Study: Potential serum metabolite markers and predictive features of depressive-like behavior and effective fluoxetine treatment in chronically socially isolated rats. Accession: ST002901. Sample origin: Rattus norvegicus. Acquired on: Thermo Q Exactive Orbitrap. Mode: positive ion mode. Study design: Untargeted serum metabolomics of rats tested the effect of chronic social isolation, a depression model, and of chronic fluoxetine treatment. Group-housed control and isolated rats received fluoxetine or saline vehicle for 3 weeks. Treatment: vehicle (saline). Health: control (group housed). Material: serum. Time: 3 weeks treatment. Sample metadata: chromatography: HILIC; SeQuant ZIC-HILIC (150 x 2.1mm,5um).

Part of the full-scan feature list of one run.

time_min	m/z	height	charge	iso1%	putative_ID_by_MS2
10.26	117.074	4.5e7	1	4
10.26	75.075	2.8e6	-	-
10.26	104.070	2.7e6	-	-
10.32	119.089	9.2e6	-	-
10.37	83.060	8.4e7	1	5
10.37	104.070	5.0e7	1	4
10.37	84.911	3.6e6	-	-
10.37	100.075	3.2e6	-	-
10.37	177.134	2.8e6	1	7
10.43	156.042	9.2e6	1	5
10.43	79.990	3.0e6	-	-
10.43	104.107	2.4e6	-	-
10.59	79.990	4.6e7	1	2
10.59	162.112	2.7e6	-	-	C7H16NO3+
10.65	122.924	5.4e7	1	1
10.65	290.847	3.1e7	1	3
10.65	206.886	2.4e7	1	2
10.65	458.769	9.0e6	1	5
10.65	542.730	6.6e6	1	7
10.65	374.808	6.2e6	-	-
10.65	626.691	3.1e6	-	-
10.65	376.806	2.1e6	-	-
10.65	710.652	1.9e6	-	-
10.65	628.689	1.8e6	-	-
10.76	265.111	3.1e6	1	13	C12H17N4OS+
10.81	81.045	7.3e6	-	-
10.81	200.068	4.0e6	1	7
10.81	100.075	1.9e6	-	-
10.87	229.154	8.2e6	1	11	C11H21N2O3+
10.87	117.066	4.4e6	-	-	C4H9N2O2+
10.92	162.112	1.7e9	1	8	C7H16NO3+
10.92	323.216	9.2e6	-	-
10.92	163.109	6.6e6	1	6
10.92	103.039	2.4e6	-	-	C4H7O3+
10.92	132.102	2.4e6	-	-	C6H14NO2+
10.97	83.060	8.3e7	1	0
10.97	162.118	5.9e6	-	-
10.97	189.123	2.2e6	-	-
11.03	157.097	1.3e7	-	-	C7H13N2O2+
11.03	116.070	4.3e6	-	-	C5H10NO2+
11.03	84.064	3.8e6	1	3
11.03	104.107	2.5e6	1	6	C5H14NO [M]+
11.08	64.015	3.8e6	-	-
11.08	95.060	3.2e6	-	-
11.08	184.094	2.2e6	-	-
11.13	105.042	5.8e7	-	-
11.13	126.022	1.7e7	-	-
11.19	169.985	2.3e7	-	-
11.19	305.960	1.2e7	-	-
11.19	148.004	5.6e6	-	-
11.24	105.042	2.3e8	1	4
11.24	226.951	2.2e8	1	3
11.24	90.976	1.5e8	1	1
11.24	158.964	1.0e8	1	2
11.24	362.925	6.9e7	1	5
11.24	430.913	6.3e7	1	7
11.24	294.938	4.7e7	1	4
11.24	498.900	4.4e7	1	8
11.24	132.003	3.7e7	-	-
11.24	566.887	3.3e7	1	10
11.24	634.875	2.6e7	1	10
11.24	90.055	1.5e7	1	14
11.24	770.849	1.3e7	-	-
11.24	65.019	8.6e6	-	-
11.24	240.966	6.3e6	-	-
11.24	444.928	4.3e6	1	9
11.24	376.941	3.9e6	1	8
11.24	135.003	3.0e6	-	-
11.24	172.979	2.9e6	-	-
11.24	308.954	2.5e6	-	-
11.30	134.019	4.6e7	1	3
11.30	269.993	2.9e7	-	-
11.30	300.003	1.8e7	-	-
11.30	473.955	9.9e6	-	-
11.30	405.967	9.1e6	-	-
11.30	120.065	8.1e6	-	-	C4H10NO3+
11.30	541.942	7.2e6	-	-
11.30	337.980	6.2e6	-	-
11.30	367.991	6.1e6	-	-
11.30	232.016	5.5e6	-	-
11.30	609.929	5.3e6	-	-
11.30	435.978	5.3e6	-	-
11.30	503.965	5.1e6	-	-
11.30	677.916	4.9e6	-	-
11.30	202.006	4.1e6	-	-
11.30	571.953	3.7e6	-	-
11.30	745.903	3.6e6	-	-
11.30	813.890	3.1e6	-	-
11.30	639.940	2.9e6	-	-
11.35	64.016	3.1e8	1	2
11.35	136.048	5.8e6	1	16
11.40	132.077	2.6e8	1	4	C4H10N3O2+
11.40	158.964	8.2e7	-	-
11.40	154.058	5.5e7	1	4
11.40	176.040	4.1e7	-	-
11.40	312.015	9.0e6	-	-
11.40	244.027	5.2e6	-	-
11.40	380.002	4.7e6	-	-
11.40	219.071	4.5e6	-	-
11.40	197.089	3.7e6	-	-
11.40	175.107	2.0e6	-	-
11.46	83.060	4.8e7	-	-
11.46	702.862	1.7e7	1	11
11.46	512.916	3.3e6	-	-
11.46	114.066	1.9e6	-	-
11.51	64.016	2.3e8	-	-
11.51	838.836	9.5e6	-	-
11.51	736.855	3.0e6	1	15
11.51	668.868	2.9e6	1	11
11.51	580.903	2.8e6	1	10
11.51	872.829	2.3e6	1	14
11.51	648.890	2.2e6	1	15
11.51	600.881	1.9e6	1	13
11.56	804.842	3.3e6	1	19
11.62	64.016	2.5e8	-	-
11.62	226.946	1.8e6	-	-
11.73	214.006	1.3e7	-	-
11.73	192.024	1.1e7	-	-
11.73	281.993	1.0e7	1	6
11.73	173.029	7.2e6	-	-
11.73	349.980	4.5e6	-	-
11.73	417.968	4.5e6	-	-
11.73	485.955	3.8e6	-	-
11.73	553.942	2.7e6	-	-
11.73	621.929	2.1e6	-	-
11.73	162.025	1.8e6	-	-
11.78	105.042	1.4e8	-	-
11.78	90.977	1.0e8	-	-
11.78	129.066	1.6e7	1	5	C5H9N2O2+
11.89	83.060	7.8e7	-	-
11.94	327.014	1.6e7	-	-
11.94	259.027	1.2e7	1	6
11.94	395.002	6.9e6	-	-
11.94	427.078	5.3e6	-	-
11.94	462.989	4.1e6	-	-
11.94	495.065	2.9e6	-	-
11.94	252.077	2.7e6	-	-
11.94	230.095	2.3e6	-	-
12.00	147.076	1.9e8	1	3	Glutamine, C5H10N2O3 [M+H]+
12.00	191.040	1.0e8	1	6
12.00	64.016	3.9e7	-	-
12.00	169.058	3.8e7	-	-	C5H10N2O3 [M+Na]+
12.00	359.090	2.0e7	-	-
12.00	171.076	9.0e6	-	-
12.00	151.047	3.1e6	-	-
12.00	101.071	2.0e6	-	-
12.05	83.060	7.0e7	-	-
12.05	120.003	4.0e6	-	-
12.11	166.053	9.3e6	1	6	Methionine sulfoxide, C5H11NO3S [M+H]+
12.11	188.035	5.0e6	-	-
12.11	106.048	3.1e6	-	-
12.11	210.017	3.0e6	1	5
12.16	88.039	1.8e6	1	7
12.21	106.050	9.7e7	1	3
12.21	133.061	3.8e7	1	5
12.21	150.014	6.8e6	1	3
12.21	212.100	6.6e6	-	-
12.21	177.024	5.4e6	-	-
12.21	118.086	4.8e6	-	-
12.21	190.118	4.7e6	-	-
12.21	110.057	4.0e6	-	-
12.21	60.045	3.0e6	-	-
12.21	116.070	3.0e6	-	-	C5H10NO2+
12.21	155.042	3.0e6	-	-
12.21	100.076	2.8e6	-	-
12.21	95.060	2.7e6	-	-	C5H7N2+
12.21	132.102	2.5e6	-	-
12.27	90.055	3.0e6	-	-
12.32	81.045	5.0e6	-	-
12.43	182.985	2.9e6	1	4
12.43	100.076	2.6e6	-	-
12.43	132.102	2.4e6	-	-
12.49	83.060	5.4e7	-	-
12.49	81.045	6.6e6	-	-
12.55	118.086	4.2e6	-	-
12.60	83.060	4.1e7	-	-
12.66	83.060	5.0e7	-	-
12.66	205.082	4.2e6	1	7	Glutamylglycine, C7H12N2O5 [M+H]+
12.71	90.055	2.7e6	-	-
12.71	132.102	2.6e6	-	-
12.77	83.060	8.0e7	-	-
12.77	176.103	7.8e7	1	7	Citrulline, C6H13N3O3 [M+H]+
12.77	159.076	5.4e7	1	7
12.77	198.084	2.3e7	1	6
12.77	81.045	6.8e6	-	-
12.77	122.081	5.8e6	-	-
12.77	113.071	4.4e6	1	5	C5H9N2O+
12.77	116.070	4.0e6	-	-	C5H10NO2+
12.77	100.075	2.9e6	-	-
12.77	95.060	2.8e6	-	-	C5H7N2+
12.77	104.107	2.0e6	-	-	C5H14NO [M]+
13.04	83.060	5.7e7	-	-
13.04	276.118	6.9e6	1	10	C10H18N3O6+
13.04	403.229	2.2e6	1	17
13.32	83.060	4.9e7	1	0
13.38	255.064	2.8e6	-	-
13.49	81.045	3.8e6	-	-
13.60	632.816	1.9e6	2	60
13.88	245.185	1.9e6	-	-	C12H25N2O3+
13.99	258.110	2.5e8	1	9	C8H21NO6P+
